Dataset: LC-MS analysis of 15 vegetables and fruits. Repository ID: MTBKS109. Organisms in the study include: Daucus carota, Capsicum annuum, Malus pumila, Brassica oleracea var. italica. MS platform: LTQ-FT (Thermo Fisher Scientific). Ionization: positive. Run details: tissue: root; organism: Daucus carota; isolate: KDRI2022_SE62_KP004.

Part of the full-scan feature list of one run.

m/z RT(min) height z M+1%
751.762 38.46 8.8e3 - -
934.254 38.46 5.0e3 - -
334.139 38.52 3.6e4 - -
1054.365 38.52 3.4e4 1 60
541.153 38.52 2.7e4 - -
557.127 38.52 2.5e4 - -
577.164 38.52 1.3e4 - -
543.127 38.52 1.1e4 - -
294.264 38.52 9.2e3 - -
436.344 38.52 6.2e3 - -
387.128 38.60 6.2e4 1 21
373.128 38.60 5.2e4 - -
707.182 38.60 2.7e4 - -
951.279 38.60 1.8e4 - -
564.231 38.60 1.5e4 - -
1081.318 38.60 9.7e3 - -
204.086 38.60 9.2e3 - -
287.222 38.60 8.9e3 - -
570.218 38.67 5.9e4 1 25
323.123 38.67 2.6e4 - -
348.201 38.67 1.2e4 - -
844.232 38.75 6.0e4 2 69
454.228 38.75 2.1e4 - -
325.212 38.75 8.0e3 - -
756.703 38.75 6.0e3 - -
553.155 38.84 6.1e4 - -
482.258 38.84 4.5e4 - -
508.239 38.84 2.8e4 - -
475.157 38.84 1.1e4 - -
708.184 38.84 1.1e4 - -
491.212 38.90 2.3e4 - -
743.200 38.90 1.9e4 - -
567.171 38.90 1.9e4 - -
613.177 38.90 1.3e4 - -
624.149 38.96 3.3e4 - -
372.129 38.96 2.9e4 - -
698.248 38.96 1.9e4 - -
1163.306 38.96 1.9e4 - -
324.635 38.96 1.6e4 - -
248.112 38.96 1.6e4 - -
